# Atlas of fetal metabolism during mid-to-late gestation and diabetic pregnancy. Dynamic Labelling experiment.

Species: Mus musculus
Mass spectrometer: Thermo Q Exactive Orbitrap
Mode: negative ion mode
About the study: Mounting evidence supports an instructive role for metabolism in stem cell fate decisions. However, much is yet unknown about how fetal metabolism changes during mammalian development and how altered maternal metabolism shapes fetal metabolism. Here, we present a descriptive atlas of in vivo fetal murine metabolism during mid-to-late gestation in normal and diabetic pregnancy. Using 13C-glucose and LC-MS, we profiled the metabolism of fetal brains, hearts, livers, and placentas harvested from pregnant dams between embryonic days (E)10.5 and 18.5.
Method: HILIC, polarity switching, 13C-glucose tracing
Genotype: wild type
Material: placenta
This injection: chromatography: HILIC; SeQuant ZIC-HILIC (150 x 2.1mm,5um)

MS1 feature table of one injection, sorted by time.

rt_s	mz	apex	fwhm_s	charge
13	290.0283	3.8e4	93	-
33	125.8987	1.1e4	40	-
36	250.9467	9.0e3	70	-
43	167.0524	2.4e4	24	-
43	256.9120	1.3e4	53	-
43	180.9248	1.0e4	50	-
46	134.8932	2.3e4	57	-
46	246.8970	1.0e4	50	-
46	278.8936	8.9e3	30	-
49	196.0637	5.8e4	63	-
49	316.8785	2.5e4	60	-
49	226.0087	2.1e4	60	-
49	417.1785	1.6e4	70	-
49	92.9266	1.1e4	34	-
49	94.9236	9.6e3	30	-
53	312.9065	1.2e4	50	-
53	134.8636	1.0e4	60	-
53	169.8324	9.6e3	47	-
53	264.0046	9.4e3	53	-
56	246.0562	1.3e5	57	1
56	224.0117	5.6e4	60	-
56	227.0557	3.4e4	60	-
56	286.9111	1.5e4	60	-
56	338.8599	1.4e4	53	-
56	328.1670	1.4e4	57	-
56	318.8756	1.0e4	57	-
59	208.9334	5.5e4	57	-
59	210.9304	2.2e4	60	-
59	132.8664	1.7e4	63	-
59	329.9759	1.4e4	53	-
63	167.0523	2.3e4	13	-
63	229.0529	9.4e3	54	-
70	125.8987	1.4e4	37	-
73	114.9347	2.9e4	13	-
76	133.9902	8.7e3	70	-
83	396.0242	8.8e3	80	-
86	411.0882	1.0e4	53	-
86	162.0658	9.9e3	23	-
96	547.2812	5.6e4	15	-
99	305.2474	2.3e5	9	-
99	810.5267	2.2e5	9	-
99	331.2631	2.2e5	13	-
99	341.1774	1.9e5	9	-
99	786.5271	1.7e5	9	-
99	307.2632	1.6e5	9	-
102	297.2426	2.2e5	12	-
102	509.2864	1.9e5	12	-
102	299.2581	1.8e5	12	-
102	313.1471	1.5e5	12	-
102	392.2098	1.3e5	9	-
102	311.2218	1.1e5	9	-
102	295.2267	9.2e4	12	-
102	251.2008	6.7e4	19	-
102	251.1282	4.5e4	22	-
102	297.0462	3.9e4	9	-
102	167.0525	3.9e4	206	-
105	241.1800	2.2e5	12	-
105	868.5674	2.1e5	15	1
105	792.5374	1.9e5	12	-
105	269.1387	1.9e5	9	-
105	698.5556	1.6e5	9	-
105	406.1891	1.5e5	12	-
105	197.1534	1.5e5	9	-
105	223.0274	1.3e5	12	-
105	241.0711	1.3e5	12	-
105	239.1642	1.1e5	12	-
105	722.5105	1.0e5	12	-
105	243.1954	9.9e4	19	-
105	79.9555	9.5e4	129	-
105	239.0590	9.1e4	19	-
105	766.5354	8.9e4	15	-
105	746.5103	8.1e4	12	1
105	227.1631	7.7e4	12	-
105	894.5844	7.2e4	12	-
105	249.1487	7.1e4	25	-
105	351.2169	6.5e4	16	-
105	748.5236	6.3e4	12	-
105	388.1787	6.0e4	15	-
105	333.2060	5.7e4	19	-
108	846.5841	1.9e5	19	-
108	794.5528	1.8e5	16	-
108	213.1486	1.6e5	12	-
108	616.4696	1.5e5	13	-
108	569.2695	1.4e5	15	-
108	313.2374	8.8e4	15	-
108	310.2379	7.0e4	13	-
108	386.1808	6.0e4	22	-
108	183.1377	4.7e4	22	-
108	357.1706	4.2e4	15	-
108	207.1378	3.6e4	22	-
108	277.1436	3.3e4	25	-
111	464.3130	2.2e5	13	-
111	314.2692	2.0e5	9	-
111	312.2536	2.0e5	13	-
111	155.1063	1.8e5	16	-
111	512.2659	1.5e5	13	-
111	221.0809	1.1e5	13	-
111	173.1169	9.5e4	16	-
111	213.1120	7.7e4	19	-
111	199.1328	6.3e4	25	-
111	177.0908	4.5e4	28	-
115	156.1015	1.6e5	9	-
115	185.1170	1.3e5	22	-
115	169.0857	6.2e4	22	-
115	164.0704	4.8e4	16	-
118	170.1173	1.8e5	19	-
118	381.2026	1.3e5	16	-
118	143.0699	9.6e4	19	-
118	159.1012	9.3e4	13	-
118	99.0437	8.2e4	19	-
118	155.0699	7.9e4	19	-
118	198.1124	6.5e4	13	-
118	227.1278	6.4e4	19	-
118	415.1386	5.6e4	16	-
118	241.1072	4.5e4	13	-
118	139.0749	3.9e4	22	-
118	269.1024	3.5e4	23	-
118	166.0601	3.4e4	20	-
121	242.1388	2.0e5	13	-
121	482.1181	1.6e5	13	-
121	165.0179	1.5e5	13	-
121	185.0806	1.4e5	13	-
121	183.1014	1.4e5	13	-
121	187.0963	1.4e5	13	-
121	170.0809	1.4e5	16	-
121	169.1220	1.3e5	28	-
121	211.1329	1.3e5	13	-
121	215.0914	1.3e5	10	-
121	194.1174	1.3e5	16	-
121	255.1593	1.2e5	10	-
121	199.0963	1.1e5	16	-
121	201.1121	1.1e5	16	-
121	347.2215	1.1e5	16	-
121	127.0750	9.7e4	13	-
121	141.0907	9.6e4	25	-
121	142.0859	8.3e4	13	-
121	136.0390	8.0e4	10	-
121	152.0703	7.9e4	16	-
121	243.1227	7.8e4	13	-
121	201.0756	7.5e4	16	-
121	225.1121	7.4e4	13	-
121	229.1435	7.4e4	13	-
121	241.1435	7.3e4	32	-
121	213.0760	6.7e4	19	-
121	271.1543	6.3e4	16	-
121	227.0913	6.0e4	19	-
121	199.0600	6.0e4	26	-
121	186.0760	5.6e4	10	-
121	226.1074	5.5e4	19	-
121	173.0807	5.3e4	10	-
121	257.1387	5.2e4	16	-
121	125.0957	5.0e4	35	-
121	197.0807	4.7e4	10	-
121	217.1071	4.0e4	10	-
121	153.0907	3.7e4	16	-
121	243.0865	3.1e4	16	-
124	215.0008	1.8e5	13	-
124	112.9842	1.1e5	16	-
124	134.8932	9.7e4	13	-
124	156.0653	6.5e4	32	-
124	187.0600	4.9e4	49	-
128	154.9460	2.0e5	84	-
128	231.1339	1.9e5	20	-
128	206.0456	1.4e5	91	-
128	232.9236	1.2e5	39	-
128	215.0460	1.1e5	81	-
128	377.1409	7.7e4	107	-
128	196.0638	6.8e4	36	-
128	137.0230	5.3e4	13	-
128	97.0281	4.9e4	20	-
128	171.0106	3.2e4	13	-
128	193.0163	3.1e4	13	-
128	227.0557	2.9e4	26	-
128	229.0706	2.9e4	242	-
128	173.9561	2.7e4	87	-
128	272.0178	2.3e4	65	-
128	155.9455	2.0e4	84	-
128	233.9231	1.7e4	39	-
128	343.0621	1.7e4	62	-
128	406.9007	1.3e4	33	-
131	115.0386	2.0e5	26	-
131	246.0562	1.3e5	36	-
131	225.1597	7.0e4	20	-
131	224.0118	6.3e4	26	-
131	140.9767	3.5e4	91	-
131	166.0604	3.4e4	110	-
131	126.0004	2.9e4	29	-
131	203.0484	2.8e4	52	-
131	168.0568	2.6e4	244	-
131	169.0128	2.5e4	20	-
131	226.0087	2.0e4	26	-
131	114.0546	2.0e4	120	-
131	206.9488	1.7e4	84	-
131	380.1850	1.6e4	42	-
131	184.1079	1.2e4	103	-
131	329.9758	1.2e4	20	-
131	146.0444	9.4e3	29	-
134	144.0440	9.3e4	36	-
134	74.9893	2.1e4	272	-
134	94.9823	1.1e4	55	-
134	216.0869	9.7e3	23	-
137	208.9334	1.2e5	26	-
137	248.0532	4.5e4	29	-
137	178.0166	2.6e4	19	-
137	417.1785	1.5e4	23	-
141	188.0340	9.3e4	36	-
141	176.0374	9.0e4	52	-
141	173.9853	6.8e4	10	-
141	210.9304	5.0e4	29	-
141	245.0921	4.8e4	36	-
141	215.1278	4.0e4	19	-
141	121.0231	3.6e4	13	-
141	286.9111	3.6e4	26	-
141	316.8785	2.5e4	29	-
141	288.9081	1.5e4	26	-
141	312.9072	1.5e4	26	-
141	182.9873	1.2e4	55	-
144	295.0813	6.8e4	55	-
144	263.0583	3.5e4	26	-
144	108.0203	1.8e4	100	-
144	171.9990	1.1e4	23	-
144	255.0387	1.1e4	19	-
144	141.0014	1.0e4	45	-
147	277.0587	1.1e5	19	-
147	121.0237	4.6e4	23	-
147	125.8987	2.1e4	36	-
147	121.0340	1.5e4	16	-
147	281.9017	1.4e4	100	-
147	207.1379	1.3e4	90	-
150	109.0281	1.2e5	10	-
150	336.8973	7.5e4	142	1
150	183.0650	4.1e4	19	-
150	491.9891	2.6e4	94	-
150	387.9965	2.2e4	84	-
150	134.9716	1.9e4	91	-
150	380.8611	1.9e4	84	-
150	263.0648	1.9e4	23	-
150	134.8635	1.6e4	39	-
150	420.8535	1.4e4	84	-
150	221.1171	1.1e4	45	-
150	160.9682	9.1e3	36	-
154	241.0819	1.2e5	29	1
154	320.8944	5.4e4	87	1
154	359.1236	3.9e4	39	-
154	217.0164	3.8e4	19	-
154	279.0558	3.6e4	23	-
154	132.8664	2.4e4	110	-
154	188.0705	2.3e4	26	-
154	260.9281	1.9e4	91	-
154	140.9848	1.5e4	84	-
154	319.8980	1.5e4	81	-
154	128.0703	1.5e4	55	-
154	81.0444	1.2e4	42	-
154	235.1327	1.1e4	42	-
154	452.1695	1.0e4	13	-
157	298.9125	6.7e4	129	-
157	114.9348	4.7e4	176	-
157	470.0071	3.7e4	139	-
157	358.8791	3.6e4	136	-
157	116.9330	2.2e4	74	-
157	125.8987	2.2e4	29	-
157	219.9387	2.2e4	110	-
157	130.9297	2.0e4	36	-
157	402.8860	1.5e4	93	-
157	360.8868	1.4e4	91	-
157	297.1519	1.0e4	26	-
157	227.1641	9.1e3	16	-
160	121.0391	1.8e5	19	-
160	280.9020	7.9e4	129	-
160	210.0066	7.6e4	33	-
160	279.9058	2.1e4	113	-
160	163.9863	1.1e4	26	-
160	338.8941	1.1e4	71	-
160	462.8527	1.0e4	61	-
160	221.9349	9.9e3	45	-
163	212.0222	2.3e4	33	-
163	302.9270	2.3e4	106	-
163	152.9850	2.2e4	16	-
163	215.9936	1.7e4	23	-
163	379.9077	1.4e4	84	-
163	124.0502	1.3e4	42	-
163	92.0240	1.3e4	32	-
163	305.2146	1.2e4	90	-
163	236.1237	1.2e4	87	-
163	241.9639	1.0e4	13	-
163	296.8760	9.9e3	65	-
163	242.1750	9.6e3	39	-
163	117.0655	9.3e3	45	-
167	220.9350	7.9e4	123	-
167	151.0499	6.1e4	23	-
167	197.0217	5.1e4	33	-
167	204.9801	4.7e4	13	-
167	237.0904	3.8e4	59	-
167	392.0302	3.4e4	142	-
167	96.9587	3.3e4	20	-
167	335.9010	2.0e4	106	-
167	164.9824	1.9e4	42	-
167	299.9123	1.6e4	90	-
170	188.0010	1.8e5	13	-
170	202.0497	1.6e5	20	1
170	124.9899	1.5e5	16	-
170	126.0546	2.4e4	100	-
170	108.0440	1.5e4	77	-
170	260.1284	1.4e4	87	-
170	209.9888	1.0e4	39	-
170	357.8829	9.3e3	42	-
170	193.0493	9.0e3	23	-
173	228.0502	1.1e5	26	1
173	177.0214	6.5e4	29	-
173	144.0652	5.1e4	113	-
173	113.0342	3.9e4	26	-
173	203.0185	2.0e4	23	-
173	231.0764	1.9e4	39	-
173	174.9534	1.7e4	84	-
173	409.9784	1.2e4	81	-
173	266.1504	1.1e4	65	-
173	324.9088	1.1e4	36	-
173	241.0710	1.0e4	48	-
173	241.1437	9.0e3	39	-
176	138.0546	1.2e5	52	-
176	169.0161	3.7e4	19	-
176	135.0283	3.3e4	13	-
176	251.1028	3.3e4	71	-
176	128.0161	2.9e4	39	-
176	147.0647	2.6e4	45	-
176	192.0324	2.4e4	55	-
176	468.1021	2.4e4	71	-
176	297.9162	2.0e4	106	-
176	410.0406	1.9e4	110	-
176	151.0057	1.9e4	23	-
176	127.0386	1.7e4	106	-
176	232.1371	1.7e4	20	-
176	213.1233	1.5e4	23	-
176	168.0289	1.3e4	29	-
176	177.0326	1.2e4	26	-
176	398.8714	1.1e4	55	-
180	83.0237	2.1e5	23	-
180	469.0987	9.8e4	74	1
180	252.0868	7.1e4	42	-
180	164.9852	5.9e4	16	-
180	400.0528	5.1e4	58	-
180	158.0444	3.7e4	42	-
180	233.0114	3.2e4	29	-
180	158.0267	2.3e4	36	-
180	429.1894	1.9e4	61	-
180	262.0663	1.8e4	58	-
180	392.0673	1.8e4	32	-
180	175.0234	1.7e4	19	-
180	156.0110	1.7e4	103	-
180	180.0765	1.5e4	36	-
180	190.0496	1.4e4	29	-
180	210.0432	1.4e4	23	-
180	78.9655	1.3e4	103	-
180	218.1133	1.3e4	45	-
180	167.0446	1.3e4	26	-
180	219.0799	1.2e4	22	-
180	301.9306	1.2e4	93	-
180	171.9989	1.1e4	51	-
180	225.0756	1.1e4	42	-
180	414.0121	1.1e4	58	-
183	227.0661	1.8e5	26	1
183	187.1075	1.3e5	45	1
183	203.0008	9.7e4	16	-
183	133.9903	7.0e4	19	-
183	184.0602	4.3e4	32	-
183	203.9960	4.1e4	13	-
183	222.0759	2.8e4	42	-
183	255.0877	2.6e4	36	-
183	249.0483	2.4e4	19	-
183	321.0798	1.7e4	58	-
183	238.0862	1.7e4	26	-
183	397.1714	1.6e4	16	-
183	158.1172	1.5e4	39	-
183	292.1295	1.5e4	87	-
183	124.0389	1.3e4	90	-
183	399.0567	1.2e4	48	-
183	310.0858	1.1e4	13	-
183	277.0492	1.1e4	32	-
183	289.0410	1.1e4	16	-
183	284.0879	1.0e4	26	-
183	233.9229	9.5e3	13	-
183	119.0335	9.4e3	32	-
186	261.0430	2.1e5	26	1
186	278.1137	3.7e4	36	-
186	181.0857	2.5e4	38	-
186	226.0474	2.1e4	13	-
186	100.0390	1.9e4	100	-
186	438.1537	1.9e4	19	-
186	201.0869	1.9e4	65	-
186	186.0395	1.9e4	26	-
186	236.0919	1.8e4	64	-
186	409.0169	1.7e4	16	-
186	277.9304	1.5e4	97	-
186	138.9860	1.2e4	52	-
186	145.0127	1.1e4	29	-
186	97.0281	9.5e3	22	-
189	136.9900	5.2e4	39	-
189	265.0402	4.2e4	22	-
189	204.0324	3.2e4	38	-
189	125.8988	1.9e4	42	-
